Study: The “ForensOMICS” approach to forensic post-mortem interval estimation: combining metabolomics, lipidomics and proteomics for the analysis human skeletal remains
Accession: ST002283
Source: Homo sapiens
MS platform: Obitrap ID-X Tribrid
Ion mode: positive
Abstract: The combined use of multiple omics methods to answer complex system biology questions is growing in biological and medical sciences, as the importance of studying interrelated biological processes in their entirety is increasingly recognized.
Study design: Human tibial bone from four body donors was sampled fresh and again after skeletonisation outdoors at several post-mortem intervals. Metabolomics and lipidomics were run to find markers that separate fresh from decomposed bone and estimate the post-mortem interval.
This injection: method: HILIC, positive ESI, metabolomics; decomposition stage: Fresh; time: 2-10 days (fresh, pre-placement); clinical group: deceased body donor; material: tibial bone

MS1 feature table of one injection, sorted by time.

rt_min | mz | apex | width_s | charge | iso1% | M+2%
5.99 | 512.821 | 7.1e4 | 4 | - | - | -
6.00 | 173.461 | 2.0e5 | 4 | - | - | -
6.00 | 369.177 | 1.3e5 | 11 | - | - | -
6.00 | 538.345 | 1.1e5 | 9 | - | - | -
6.00 | 964.712 | 1.1e5 | 3 | - | - | -
6.00 | 176.102 | 1.1e5 | 5 | - | - | -
6.00 | 461.211 | 1.0e5 | 5 | - | - | -
6.00 | 231.144 | 1.0e5 | 5 | - | - | -
6.00 | 386.203 | 9.8e4 | 13 | - | - | -
6.00 | 636.445 | 9.0e4 | 5 | - | - | -
6.00 | 653.413 | 8.4e4 | 3 | - | - | -
6.00 | 393.209 | 7.7e4 | 4 | - | - | -
6.00 | 292.126 | 6.6e4 | 8 | - | - | -
6.00 | 536.821 | 6.1e4 | 4 | - | - | -
6.00 | 469.799 | 6.0e4 | 13 | - | - | -
6.00 | 680.805 | 5.9e4 | 6 | - | - | -
6.00 | 498.266 | 5.4e4 | 9 | - | - | -
6.00 | 789.611 | 4.8e4 | 32 | - | - | -
6.01 | 439.229 | 8.0e4 | 8 | - | - | -
6.01 | 130.049 | 4.9e4 | 5 | - | - | -
6.02 | 325.037 | 8.9e4 | 6 | - | - | -
6.03 | 294.105 | 8.5e4 | 10 | - | - | -
6.03 | 612.425 | 5.1e4 | 18 | - | - | -
6.04 | 272.123 | 1.4e5 | 9 | - | - | -
6.04 | 127.086 | 7.1e4 | 14 | - | - | -
6.04 | 286.139 | 6.3e4 | 9 | - | - | -
6.05 | 118.086 | 1.5e5 | 33 | - | - | -
6.05 | 270.144 | 6.7e4 | 8 | - | - | -
6.05 | 197.091 | 6.6e4 | 8 | - | - | -
6.05 | 779.047 | 5.3e4 | 8 | - | - | -
6.07 | 286.187 | 8.0e4 | 6 | - | - | -
6.09 | 687.431 | 3.1e5 | 6 | 2 | 72 | -
6.09 | 709.444 | 2.8e5 | 6 | 2 | 98 | -
6.09 | 753.469 | 2.7e5 | 6 | 2 | 67 | -
6.09 | 567.026 | 2.2e5 | 5 | 3 | 77 | -
6.09 | 640.534 | 1.2e5 | 3 | - | - | -
6.09 | 616.958 | 8.2e4 | 4 | - | - | -
6.09 | 804.487 | 6.3e4 | 3 | - | - | -
6.09 | 673.496 | 6.0e4 | 4 | - | - | -
6.09 | 420.404 | 5.6e4 | 3 | - | - | -
